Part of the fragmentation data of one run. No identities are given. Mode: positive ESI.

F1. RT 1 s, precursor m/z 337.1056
276.9080 -- 481
290.9018 -- 149
294.9193 -- 1000
295.9184 -- 195
296.9184 -- 279
308.9113 -- 345
312.9298 -- 818
313.9306 -- 191
314.9279 -- 158
337.1059 -- 312

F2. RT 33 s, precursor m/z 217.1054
84.9610 -- 516
105.0347 -- 462
174.9836 -- 631
176.9365 -- 695
191.9464 -- 487
194.9493 -- 656
198.9320 -- 753
200.9487 -- 1000
209.9521 -- 688
215.0242 -- 634

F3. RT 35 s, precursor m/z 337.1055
269.9168 -- 135
276.9097 -- 206
294.9196 -- 1000
295.9177 -- 203
308.9085 -- 327
312.9285 -- 671
313.9257 -- 128
314.9279 -- 153
331.2199 -- 170
337.1062 -- 374

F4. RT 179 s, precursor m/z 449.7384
120.0812 -- 1000
121.0844 -- 81
129.1024 -- 61
147.1136 -- 85
181.0978 -- 62
191.1191 -- 130
207.1134 -- 64
248.1609 -- 121
349.2098 -- 73
446.2607 -- 164

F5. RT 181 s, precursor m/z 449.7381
120.0812 -- 1000
121.0847 -- 89
147.1131 -- 76
171.1134 -- 47
191.1177 -- 120
207.1148 -- 82
219.1152 -- 50
248.1620 -- 113
349.2123 -- 51
446.2631 -- 149

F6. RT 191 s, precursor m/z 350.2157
81.0719 -- 112
99.0464 -- 144
102.0955 -- 143
123.1203 -- 305
143.0974 -- 133
145.0535 -- 595
159.0695 -- 156
202.1128 -- 1000
203.1152 -- 117
216.1290 -- 395

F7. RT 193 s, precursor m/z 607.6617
110.0770 -- 398
120.0865 -- 186
129.1086 -- 141
136.0832 -- 165
207.1352 -- 89
235.1308 -- 283
237.1355 -- 1000
238.1381 -- 165
265.1319 -- 247
589.3631 -- 88

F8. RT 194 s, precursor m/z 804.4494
84.0849 -- 156
86.1005 -- 418
129.1083 -- 418
159.0990 -- 219
185.1727 -- 1000
213.1689 -- 467
389.1495 -- 156
488.3001 -- 165
745.4108 -- 259
804.4449 -- 829

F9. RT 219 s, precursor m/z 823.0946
129.1036 -- 299
159.0918 -- 213
166.0623 -- 426
175.1088 -- 192
220.1102 -- 234
237.1359 -- 1000
350.2195 -- 339
518.7784 -- 209
764.7294 -- 223
823.0968 -- 302

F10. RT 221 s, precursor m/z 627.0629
86.0985 -- 63
110.0701 -- 66
129.1040 -- 203
159.0946 -- 68
237.1337 -- 51
542.0117 -- 89
623.0339 -- 144
624.0341 -- 1000
624.8576 -- 63
625.0374 -- 154

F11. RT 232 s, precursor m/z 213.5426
84.9597 -- 914
92.0518 -- 408
93.0584 -- 213
108.0447 -- 1000
133.9802 -- 397
142.9861 -- 982
170.0542 -- 542
172.0897 -- 253
200.9470 -- 218
212.0342 -- 768

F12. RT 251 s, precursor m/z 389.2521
123.1203 -- 25
262.9152 -- 25
290.9123 -- 25
318.9054 -- 30
329.8965 -- 32
336.9173 -- 105
364.9093 -- 60
368.8757 -- 38
370.8801 -- 32
389.2516 -- 1000

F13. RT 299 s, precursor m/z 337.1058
142.0862 -- 155
154.1344 -- 83
166.1354 -- 150
226.1557 -- 1000
227.1614 -- 85
290.8997 -- 116
294.9192 -- 221
303.1477 -- 73
308.9076 -- 130
312.9321 -- 229

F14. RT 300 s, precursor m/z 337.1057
142.0873 -- 138
154.1358 -- 124
166.1367 -- 179
226.1548 -- 1000
227.1561 -- 120
276.9101 -- 128
294.9191 -- 348
308.9067 -- 191
312.9293 -- 282
337.1055 -- 193

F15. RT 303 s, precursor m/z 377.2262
290.8955 -- 51
308.9094 -- 105
310.9054 -- 35
330.8997 -- 36
331.2160 -- 37
356.8842 -- 48
375.2054 -- 84
377.2214 -- 1000

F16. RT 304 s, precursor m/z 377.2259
290.8955 -- 54
308.9064 -- 130
375.2090 -- 127
377.2229 -- 1000

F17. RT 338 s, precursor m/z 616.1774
498.1510 -- 9
555.1666 -- 21
557.1639 -- 281
558.1678 -- 103
559.1702 -- 18
614.1816 -- 77
616.1776 -- 1000

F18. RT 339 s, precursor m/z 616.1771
498.1512 -- 13
555.1697 -- 25
557.1641 -- 333
558.1672 -- 135
559.1691 -- 24
614.1824 -- 74
616.1779 -- 1000

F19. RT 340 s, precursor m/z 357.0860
97.9682 -- 521
115.9770 -- 503
133.9895 -- 272
152.0006 -- 187
262.9194 -- 162
325.0720 -- 206
329.0657 -- 222
336.0700 -- 211
337.0719 -- 1000
346.0773 -- 125

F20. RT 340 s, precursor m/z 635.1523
557.1627 -- 104
558.1671 -- 33
614.1794 -- 61
616.1782 -- 1000
617.1805 -- 390
618.1824 -- 73
632.1668 -- 65
633.1791 -- 92
635.1498 -- 59

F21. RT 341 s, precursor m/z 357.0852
97.9680 -- 582
115.9782 -- 406
133.9885 -- 246
151.9982 -- 220
262.9226 -- 155
325.0776 -- 247
329.0602 -- 237
336.0773 -- 138
337.0747 -- 1000
346.0814 -- 387

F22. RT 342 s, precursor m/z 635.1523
557.1622 -- 134
558.1646 -- 42
614.1824 -- 53
616.1780 -- 1000
617.1819 -- 433
618.1862 -- 67
632.1685 -- 50
633.1805 -- 84
635.1539 -- 30

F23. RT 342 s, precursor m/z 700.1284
654.1218 -- 57
663.1296 -- 79
670.1376 -- 78
672.1340 -- 1000
673.1389 -- 387
674.1404 -- 94
688.1484 -- 70
690.1454 -- 851
691.1456 -- 426
692.1519 -- 87

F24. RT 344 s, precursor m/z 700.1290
437.1898 -- 151
663.6370 -- 68
670.1371 -- 67
672.1351 -- 1000
673.1382 -- 461
674.1397 -- 91
688.1526 -- 60
690.1448 -- 932
691.1489 -- 445
692.1456 -- 80

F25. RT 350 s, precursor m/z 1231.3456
498.1466 -- 40
571.1786 -- 171
572.1814 -- 61
613.1749 -- 64
615.1695 -- 1000
616.1745 -- 461
617.1777 -- 122
1229.3450 -- 67
1231.3475 -- 473

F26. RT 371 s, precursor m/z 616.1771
533.4471 -- 11
540.0060 -- 13
555.1666 -- 18
557.1626 -- 284
558.1679 -- 108
559.1676 -- 15
572.1562 -- 19
614.1798 -- 71
616.1775 -- 1000

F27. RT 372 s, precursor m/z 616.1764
477.9917 -- 16
533.4520 -- 15
540.0044 -- 26
555.1774 -- 15
557.1651 -- 325
558.1668 -- 134
559.1673 -- 26
572.1481 -- 22
614.1780 -- 85
616.1779 -- 1000

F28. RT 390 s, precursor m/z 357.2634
255.2331 -- 134
256.2357 -- 34
262.9196 -- 25
282.2759 -- 26
308.9104 -- 19
337.0784 -- 19
355.2852 -- 19
357.2625 -- 1000

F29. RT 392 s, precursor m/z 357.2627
253.9166 -- 37
255.2322 -- 200
256.2352 -- 27
262.9224 -- 50
282.2837 -- 42
299.9022 -- 42
308.9065 -- 29
329.8892 -- 29
345.1944 -- 46
357.2627 -- 1000

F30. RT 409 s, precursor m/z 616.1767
283.2682 -- 43
433.2893 -- 42
540.0032 -- 90
555.1743 -- 43
557.1656 -- 315
557.2889 -- 48
558.0123 -- 27
558.1669 -- 80
614.1893 -- 72
616.1783 -- 1000

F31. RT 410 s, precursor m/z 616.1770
433.2938 -- 62
476.0041 -- 31
477.9883 -- 56
540.0101 -- 82
557.1660 -- 309
557.2867 -- 60
558.0156 -- 39
558.1700 -- 94
614.1837 -- 51
616.1760 -- 1000

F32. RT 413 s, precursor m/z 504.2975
102.0915 -- 118
283.2644 -- 1000
284.2679 -- 238
380.3129 -- 76
504.2984 -- 238

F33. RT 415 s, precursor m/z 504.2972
102.0920 -- 103
283.2642 -- 1000
284.2678 -- 218
380.3138 -- 61
504.2973 -- 269

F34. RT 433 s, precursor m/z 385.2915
283.2651 -- 1000
284.2683 -- 269
285.2687 -- 31
314.8804 -- 32
369.2142 -- 55
385.2928 -- 517

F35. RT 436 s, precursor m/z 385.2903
216.9762 -- 43
283.2649 -- 967
284.2660 -- 204
285.2703 -- 54
296.8750 -- 35
373.2223 -- 35
385.2917 -- 1000

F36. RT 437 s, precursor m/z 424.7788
184.0714 -- 82
216.9816 -- 75
337.2054 -- 331
338.2074 -- 108
345.2099 -- 72
355.2166 -- 1000
356.2189 -- 287
371.2231 -- 154
373.2255 -- 692
374.2273 -- 122

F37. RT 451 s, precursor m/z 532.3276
102.0914 -- 107
311.2952 -- 1000
312.2985 -- 248
313.3032 -- 30
408.3452 -- 75
532.3282 -- 336

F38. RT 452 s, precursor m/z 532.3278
102.0919 -- 128
311.2951 -- 1000
312.2985 -- 216
408.3469 -- 66
532.3280 -- 277

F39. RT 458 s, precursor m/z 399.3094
124.9993 -- 37
163.0153 -- 61
184.0757 -- 30
292.9063 -- 23
319.2006 -- 29
331.2188 -- 47
337.2068 -- 191
338.2083 -- 41
355.2163 -- 43
399.3083 -- 1000

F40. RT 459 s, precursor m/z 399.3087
86.0968 -- 23
124.9989 -- 25
163.0162 -- 20
297.2766 -- 20
319.1964 -- 31
331.2189 -- 44
337.2052 -- 186
338.2073 -- 49
355.2170 -- 28
399.3100 -- 1000

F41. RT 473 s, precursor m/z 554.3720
337.2111 -- 58
371.2318 -- 182
372.2261 -- 63
389.2366 -- 146
425.3138 -- 64
426.8256 -- 98
441.1421 -- 61
478.3302 -- 163
506.3596 -- 56
554.3705 -- 1000

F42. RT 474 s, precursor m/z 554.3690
343.1959 -- 57
371.2289 -- 70
389.2356 -- 67
423.5116 -- 67
426.3250 -- 57
478.3284 -- 191
554.3745 -- 1000

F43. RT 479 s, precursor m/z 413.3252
86.0964 -- 45
163.0184 -- 49
184.0751 -- 53
311.2955 -- 1000
312.2986 -- 260
337.2057 -- 70
339.2216 -- 69
345.2087 -- 64
363.2201 -- 89
413.3239 -- 682

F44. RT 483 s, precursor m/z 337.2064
319.1931 -- 125
337.2069 -- 1000

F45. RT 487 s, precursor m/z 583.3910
452.8272 -- 36
519.2635 -- 32
558.0205 -- 51
583.3940 -- 1000

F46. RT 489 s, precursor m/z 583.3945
519.2673 -- 49
580.3477 -- 43
583.3973 -- 1000

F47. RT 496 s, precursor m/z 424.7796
86.0958 -- 143
125.0000 -- 294
163.0163 -- 224
240.9183 -- 141
343.1960 -- 1000
344.1969 -- 227
361.2061 -- 456
371.2252 -- 561
372.2281 -- 174
389.2358 -- 266

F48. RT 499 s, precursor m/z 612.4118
557.1674 -- 41
612.4139 -- 1000

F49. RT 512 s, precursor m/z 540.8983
313.2058 -- 111
321.2078 -- 107
331.2169 -- 280
337.2074 -- 116
339.2216 -- 887
340.2250 -- 198
357.2317 -- 326
478.3298 -- 1000
479.3318 -- 296
504.3544 -- 142

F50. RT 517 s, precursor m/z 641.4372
283.2614 -- 49
460.8124 -- 38
639.3907 -- 94
641.4370 -- 1000

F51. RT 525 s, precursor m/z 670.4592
184.0762 -- 33
311.2960 -- 49
668.6155 -- 37
670.4566 -- 1000

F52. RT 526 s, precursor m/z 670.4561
311.2944 -- 32
670.4570 -- 1000

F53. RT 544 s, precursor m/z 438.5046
184.0747 -- 39
438.5035 -- 1000

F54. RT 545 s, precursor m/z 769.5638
86.0970 -- 73
146.9828 -- 270
184.0745 -- 1000
577.5202 -- 73
599.5070 -- 77
697.4775 -- 86
707.5002 -- 89
723.4917 -- 94
756.5540 -- 132
766.5678 -- 97

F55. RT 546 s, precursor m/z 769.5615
146.9830 -- 286
184.0741 -- 1000
551.5036 -- 72
599.5022 -- 84
697.4774 -- 87
707.5018 -- 104
723.4930 -- 120
756.5513 -- 140
757.5513 -- 97
766.5696 -- 92

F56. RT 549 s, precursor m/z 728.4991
184.0743 -- 1000
337.2714 -- 40
725.8342 -- 32
726.1663 -- 31
728.5012 -- 410

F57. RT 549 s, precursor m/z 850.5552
146.9828 -- 256
184.0747 -- 75
577.5174 -- 91
599.4984 -- 177
600.5024 -- 62
723.4933 -- 354
724.4960 -- 185
782.5682 -- 1000
783.5690 -- 486
784.5679 -- 128

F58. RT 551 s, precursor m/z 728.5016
146.9814 -- 31
184.0741 -- 1000
337.2706 -- 86
339.2882 -- 48
725.5063 -- 32
725.8422 -- 74
726.1650 -- 48
726.8318 -- 30
728.5007 -- 600

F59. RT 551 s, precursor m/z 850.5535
86.0973 -- 70
146.9821 -- 326
577.5215 -- 110
599.5013 -- 176
600.5010 -- 99
723.4928 -- 375
724.5001 -- 160
782.5671 -- 1000
783.5714 -- 508
784.5718 -- 132

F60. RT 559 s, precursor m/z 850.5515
86.0971 -- 67
146.9834 -- 364
577.5219 -- 151
599.5024 -- 250
600.5007 -- 66
723.4944 -- 302
724.5021 -- 171
782.5687 -- 1000
783.5691 -- 604
784.5741 -- 106

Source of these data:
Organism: Mus musculus
MS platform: impact
Study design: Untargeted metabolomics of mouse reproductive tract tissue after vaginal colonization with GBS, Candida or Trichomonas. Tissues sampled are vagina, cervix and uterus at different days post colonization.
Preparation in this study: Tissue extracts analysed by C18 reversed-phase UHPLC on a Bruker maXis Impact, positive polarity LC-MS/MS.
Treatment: GBS colonization
Method: C18 RP-UHPLC positive maXis Impact
Material: vagina
